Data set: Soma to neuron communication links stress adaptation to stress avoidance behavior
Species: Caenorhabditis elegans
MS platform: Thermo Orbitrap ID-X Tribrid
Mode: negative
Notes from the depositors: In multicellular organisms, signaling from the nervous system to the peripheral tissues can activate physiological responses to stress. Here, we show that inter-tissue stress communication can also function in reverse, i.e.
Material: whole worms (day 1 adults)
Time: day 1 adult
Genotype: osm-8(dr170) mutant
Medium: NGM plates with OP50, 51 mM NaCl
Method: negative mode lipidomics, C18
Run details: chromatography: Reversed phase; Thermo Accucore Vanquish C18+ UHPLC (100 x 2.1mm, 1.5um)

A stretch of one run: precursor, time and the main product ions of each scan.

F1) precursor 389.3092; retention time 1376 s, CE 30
59.014 100
143.991 3

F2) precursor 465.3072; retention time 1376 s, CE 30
59.014 100
59.132 11
65.156 11
173.027 10
178.644 11
405.288 27

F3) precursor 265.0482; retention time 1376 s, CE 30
121.029 100
167.867 10
207.768 12

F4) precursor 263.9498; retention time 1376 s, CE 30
67.488 85
76.572 89
79.584 100
84.869 95
95.522 86
97.806 89
247.110 93

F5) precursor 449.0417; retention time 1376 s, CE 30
121.030 58
141.017 61
203.033 100
356.028 23

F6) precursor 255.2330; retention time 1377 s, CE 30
255.162 1
255.205 3
255.233 100
255.287 1
255.304 1

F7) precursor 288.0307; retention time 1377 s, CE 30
59.014 100
185.962 2
203.973 14
227.973 16
228.981 4

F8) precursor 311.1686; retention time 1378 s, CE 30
65.067 29
223.207 80
311.169 100

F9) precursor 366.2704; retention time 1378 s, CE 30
119.947 67
121.030 100
199.046 24
203.031 48
284.268 94

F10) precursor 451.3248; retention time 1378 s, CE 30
52.037 8
121.029 100
206.008 12
209.026 8
295.820 9

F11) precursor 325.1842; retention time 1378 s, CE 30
66.980 26
212.787 24
297.171 25
316.997 26
325.184 100

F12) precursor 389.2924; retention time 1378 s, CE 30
59.014 100
143.992 3

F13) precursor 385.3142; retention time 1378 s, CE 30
56.010 45
59.014 61
61.989 72
369.284 100
385.313 93

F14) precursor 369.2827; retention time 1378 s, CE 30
52.977 16
59.014 47
61.989 28
99.009 40
121.888 16
134.083 14
141.017 17
146.966 29
369.282 100

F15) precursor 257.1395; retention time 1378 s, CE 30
256.237 85
257.107 33
257.142 52
257.210 38
257.240 100

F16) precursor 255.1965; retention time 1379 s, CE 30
255.163 1
255.205 2
255.233 100

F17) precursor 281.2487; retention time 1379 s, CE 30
116.972 5
281.249 100

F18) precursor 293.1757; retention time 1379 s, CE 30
61.989 32
116.010 13
192.117 14
193.160 100
249.186 53
293.178 56

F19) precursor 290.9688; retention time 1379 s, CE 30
59.014 9
61.988 100
127.001 6
154.145 3

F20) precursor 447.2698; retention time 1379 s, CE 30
59.014 36
102.092 34
119.947 48
191.926 35
199.136 29
283.264 85
365.267 100

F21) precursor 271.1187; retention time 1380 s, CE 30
57.223 100
60.935 88
61.200 88
80.617 76
87.573 73
113.278 80
114.998 77
242.329 89

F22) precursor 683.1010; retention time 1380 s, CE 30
95.266 84
104.503 88
111.839 79
146.311 89
245.755 100
473.586 82

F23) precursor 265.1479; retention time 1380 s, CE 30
87.029 10
114.005 11
121.029 100
265.148 49

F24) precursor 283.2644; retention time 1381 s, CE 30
283.183 1
283.264 100
283.347 1

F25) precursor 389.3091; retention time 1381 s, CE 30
59.014 100
143.992 3

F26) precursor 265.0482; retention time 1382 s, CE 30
75.878 10
88.927 8
121.029 100

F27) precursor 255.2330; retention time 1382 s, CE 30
255.163 1
255.204 3
255.233 100
255.287 1
255.304 1

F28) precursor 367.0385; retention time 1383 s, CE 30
59.014 13
121.029 100
141.017 13
203.032 49
284.269 19
308.971 17

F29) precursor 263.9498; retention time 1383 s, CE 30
59.603 94
68.286 81
101.088 100
137.291 92
177.987 92

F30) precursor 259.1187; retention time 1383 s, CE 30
78.038 33
121.030 100
200.858 37
218.272 33
259.120 70

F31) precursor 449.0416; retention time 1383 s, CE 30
62.049 27
121.030 63
203.033 100
430.215 26

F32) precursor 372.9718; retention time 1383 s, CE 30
59.014 28
61.988 100
74.081 11
127.002 20
141.018 19
143.991 23
190.861 12
311.329 13
326.890 12

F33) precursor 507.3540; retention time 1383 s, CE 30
59.014 100
136.155 19
261.311 19
267.868 20

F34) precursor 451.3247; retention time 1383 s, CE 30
61.988 9
121.029 100
124.496 6
181.434 6
225.379 7

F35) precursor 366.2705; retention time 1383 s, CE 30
55.927 21
119.947 51
121.029 100
126.062 16
203.034 73
284.269 70

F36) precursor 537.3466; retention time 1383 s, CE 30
59.014 100
146.966 39
161.369 31
276.523 25

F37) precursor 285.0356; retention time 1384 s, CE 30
59.014 14
121.029 100
203.033 19
268.995 5

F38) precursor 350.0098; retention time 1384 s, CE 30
59.014 82
121.029 100
253.139 25
338.341 26

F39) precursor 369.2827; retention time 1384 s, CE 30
59.014 71
61.988 32
99.009 55
141.017 23
146.967 20
218.850 19
343.872 20
369.283 100

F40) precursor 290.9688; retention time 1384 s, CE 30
59.014 9
61.988 100
103.847 3
121.887 3
127.001 7
184.956 5

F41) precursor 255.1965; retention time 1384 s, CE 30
173.081 100

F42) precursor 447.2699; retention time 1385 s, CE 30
59.014 48
119.946 34
141.017 45
252.236 31
282.975 32
283.267 100
365.269 68

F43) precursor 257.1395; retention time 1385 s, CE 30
80.038 80
257.138 100

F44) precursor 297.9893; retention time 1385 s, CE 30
75.007 30
91.945 34
121.030 100
241.225 29

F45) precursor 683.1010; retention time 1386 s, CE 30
77.218 100
79.791 89
84.163 100
90.617 96
92.413 95
310.889 97
536.469 97

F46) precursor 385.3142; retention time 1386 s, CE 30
61.988 50
117.932 38
243.768 36
369.280 96
385.313 100

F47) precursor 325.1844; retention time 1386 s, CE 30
59.014 100
95.132 65
106.051 74
127.858 64
275.850 75

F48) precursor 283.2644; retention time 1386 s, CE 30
283.183 1
283.199 1
283.264 100
283.347 1

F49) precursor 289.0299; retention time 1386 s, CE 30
59.014 100
60.017 11
61.988 5
186.964 6
203.974 6
204.975 14
228.975 17
231.871 3

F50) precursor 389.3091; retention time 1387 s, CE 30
59.014 100
143.991 3

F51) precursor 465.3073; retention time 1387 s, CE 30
59.014 100
60.230 10
98.192 10
405.286 31

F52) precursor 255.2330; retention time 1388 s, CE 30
255.205 3
255.233 100
255.304 1

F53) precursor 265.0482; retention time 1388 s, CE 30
121.029 100
150.182 12
235.260 12

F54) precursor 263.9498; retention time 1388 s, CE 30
77.803 100
81.905 96
82.445 93
192.626 89

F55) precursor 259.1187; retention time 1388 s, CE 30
59.014 34
87.009 34
121.030 100
213.973 25
259.121 64

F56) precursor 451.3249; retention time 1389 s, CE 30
61.988 15
121.029 100
141.017 10
143.989 7
229.257 6
235.786 6
285.329 7

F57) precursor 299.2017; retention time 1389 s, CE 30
59.014 45
72.993 16
144.929 17
153.988 16
194.015 22
217.004 58
239.160 16
299.203 100

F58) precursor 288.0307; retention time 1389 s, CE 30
59.014 100
203.973 15
227.973 16
228.980 5

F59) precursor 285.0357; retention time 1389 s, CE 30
59.014 18
121.029 100
203.033 27

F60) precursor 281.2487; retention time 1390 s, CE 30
116.972 5
281.249 100

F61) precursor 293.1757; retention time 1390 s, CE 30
61.988 28
166.062 18
183.118 13
192.115 18
193.160 100
249.185 71
293.178 55

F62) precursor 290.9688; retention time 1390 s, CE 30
59.014 5
61.988 100
127.002 8

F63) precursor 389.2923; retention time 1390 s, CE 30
59.014 100
143.991 4

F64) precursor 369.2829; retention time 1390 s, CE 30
59.014 67
99.009 58
100.026 19
140.038 22
141.017 34
272.155 23
369.284 100

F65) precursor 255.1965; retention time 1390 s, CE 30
255.205 3
255.233 100

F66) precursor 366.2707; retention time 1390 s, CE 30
62.094 17
119.947 56
121.030 100
142.974 16
203.033 38
284.269 68
364.397 15

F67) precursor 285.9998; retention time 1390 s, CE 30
59.014 100
122.033 14
219.990 11
225.980 12

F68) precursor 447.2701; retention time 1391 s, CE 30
55.020 30
59.014 33
67.951 34
74.953 27
83.991 34
118.970 36
119.947 32
141.018 32
283.266 100
365.265 72

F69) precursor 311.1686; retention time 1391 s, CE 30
83.025 34
161.050 20
223.207 93
267.196 41
311.170 100

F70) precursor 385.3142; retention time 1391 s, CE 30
59.014 52
363.714 51
369.286 100
385.316 64

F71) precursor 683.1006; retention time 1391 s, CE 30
108.808 100
224.908 99

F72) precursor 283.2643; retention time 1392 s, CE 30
283.183 1
283.264 100
283.329 1
283.347 1

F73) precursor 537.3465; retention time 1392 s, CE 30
59.014 100
146.966 81
271.749 61
312.135 57
355.173 62

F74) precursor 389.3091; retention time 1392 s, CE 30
59.014 100
143.992 3
